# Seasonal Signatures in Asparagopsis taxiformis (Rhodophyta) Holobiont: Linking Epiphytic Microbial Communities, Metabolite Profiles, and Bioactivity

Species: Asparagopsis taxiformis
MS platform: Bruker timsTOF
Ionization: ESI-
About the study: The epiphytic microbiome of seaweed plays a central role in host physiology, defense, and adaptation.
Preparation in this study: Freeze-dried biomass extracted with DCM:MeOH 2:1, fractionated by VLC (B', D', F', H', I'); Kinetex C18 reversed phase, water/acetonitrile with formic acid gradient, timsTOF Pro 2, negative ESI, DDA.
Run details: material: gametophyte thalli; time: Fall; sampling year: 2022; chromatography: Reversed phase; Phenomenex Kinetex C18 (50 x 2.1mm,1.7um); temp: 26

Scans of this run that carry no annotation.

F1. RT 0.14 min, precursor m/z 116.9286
[116.929, 100]

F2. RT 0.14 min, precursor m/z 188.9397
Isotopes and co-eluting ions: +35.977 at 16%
[126.906, 100]

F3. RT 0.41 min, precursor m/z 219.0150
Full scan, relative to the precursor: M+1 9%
[100.987, 100]

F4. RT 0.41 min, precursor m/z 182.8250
[136.923, 59]; [138.924, 41]; [180.843, 100]

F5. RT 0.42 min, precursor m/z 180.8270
[138.919, 27]; [138.926, 47]; [162.840, 34]; [178.844, 100]; [180.826, 47]

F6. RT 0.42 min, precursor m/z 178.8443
[178.844, 100]

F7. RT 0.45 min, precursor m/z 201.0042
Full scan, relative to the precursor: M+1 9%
[155.000, 100]

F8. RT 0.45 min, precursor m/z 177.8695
[160.842, 100]

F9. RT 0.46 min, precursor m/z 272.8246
[104.974, 17]; [158.845, 100]; [160.844, 27]; [175.871, 83]

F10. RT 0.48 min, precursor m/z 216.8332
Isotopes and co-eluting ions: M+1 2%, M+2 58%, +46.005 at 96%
[172.843, 100]; [173.847, 1]; [174.841, 7]

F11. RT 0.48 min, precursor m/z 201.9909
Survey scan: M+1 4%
[150.534, 100]

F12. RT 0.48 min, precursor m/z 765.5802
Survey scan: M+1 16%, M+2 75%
[199.993, 32]; [276.822, 32]; [371.778, 44]; [373.775, 100]; [375.769, 34]; [376.725, 38]; [470.726, 39]; [472.723, 98]; [474.724, 54]; [475.680, 61]; [475.825, 32]

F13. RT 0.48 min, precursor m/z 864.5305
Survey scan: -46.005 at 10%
[373.773, 22]; [375.772, 16]; [470.724, 23]; [472.726, 44]; [473.683, 22]; [474.723, 16]; [567.677, 57]; [569.674, 100]; [570.635, 26]; [571.676, 99]; [572.637, 38]; [573.673, 18]; [668.626, 17]; [669.592, 17]

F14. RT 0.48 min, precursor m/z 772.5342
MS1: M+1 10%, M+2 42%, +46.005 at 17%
[126.905, 100]; [262.905, 18]; [336.758, 19]; [338.754, 68]; [340.751, 56]; [342.748, 27]; [376.730, 17]; [378.729, 40]; [380.724, 29]; [380.867, 34]; [477.681, 25]; [477.823, 43]; [479.829, 19]; [480.778, 20]

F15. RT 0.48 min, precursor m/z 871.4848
[201.990, 23]; [373.771, 21]; [477.681, 19]; [572.637, 19]; [574.634, 87]; [575.595, 23]; [576.629, 100]; [576.778, 34]; [577.572, 19]; [577.596, 31]; [577.622, 19]; [578.627, 32]; [579.589, 33]; [579.743, 33]

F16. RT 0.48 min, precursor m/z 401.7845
[100.987, 53]; [115.004, 21]; [119.000, 27]; [125.024, 23]; [126.906, 100]; [172.842, 37]; [176.919, 22]; [182.826, 38]; [190.921, 28]; [202.899, 24]; [204.896, 38]; [218.927, 28]; [220.826, 29]

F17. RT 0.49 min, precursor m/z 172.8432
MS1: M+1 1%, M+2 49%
[100.627, 1]; [126.894, 2]; [128.893, 63]; [162.723, 2]; [172.844, 100]

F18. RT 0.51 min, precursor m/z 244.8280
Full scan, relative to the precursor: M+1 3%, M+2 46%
[101.010, 6]; [126.904, 9]; [170.993, 17]; [172.843, 100]; [174.841, 8]

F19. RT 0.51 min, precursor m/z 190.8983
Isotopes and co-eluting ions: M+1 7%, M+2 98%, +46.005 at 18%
[118.913, 100]

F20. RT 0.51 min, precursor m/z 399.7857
[126.905, 100]; [170.843, 35]; [178.916, 27]; [199.026, 16]; [216.833, 18]; [228.813, 24]

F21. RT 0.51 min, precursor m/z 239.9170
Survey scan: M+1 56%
[126.905, 100]; [166.900, 8]; [196.911, 8]

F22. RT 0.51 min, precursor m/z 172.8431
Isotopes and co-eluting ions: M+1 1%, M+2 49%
[100.089, 2]; [101.094, 2]; [128.841, 2]; [128.893, 48]; [160.090, 2]; [172.843, 100]

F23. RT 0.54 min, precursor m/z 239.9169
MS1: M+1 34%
[126.905, 100]; [196.907, 22]; [239.914, 28]

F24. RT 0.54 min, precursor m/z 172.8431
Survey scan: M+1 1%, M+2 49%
[100.083, 9]; [128.893, 53]; [172.843, 100]

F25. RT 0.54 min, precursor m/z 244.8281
[126.905, 38]; [169.830, 17]; [170.845, 100]; [172.844, 94]; [174.841, 43]; [186.019, 16]

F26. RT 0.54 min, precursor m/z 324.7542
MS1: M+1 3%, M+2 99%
[126.905, 100]; [218.830, 39]; [220.830, 81]; [228.924, 35]; [252.831, 46]

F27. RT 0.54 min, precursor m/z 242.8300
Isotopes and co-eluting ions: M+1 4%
[126.905, 49]; [170.845, 100]; [172.843, 48]

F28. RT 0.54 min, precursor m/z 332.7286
[126.905, 100]; [174.992, 3]; [332.729, 12]

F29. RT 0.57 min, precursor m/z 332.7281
[126.905, 100]; [172.844, 2]; [217.004, 4]; [256.848, 3]; [332.727, 19]

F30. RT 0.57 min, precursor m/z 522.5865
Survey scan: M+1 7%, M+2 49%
[126.906, 39]; [198.903, 50]; [280.715, 72]; [280.829, 100]; [358.742, 33]; [359.747, 70]; [360.736, 59]; [360.754, 53]; [361.743, 81]; [362.740, 31]; [363.739, 30]; [398.671, 36]; [440.663, 65]; [442.665, 34]
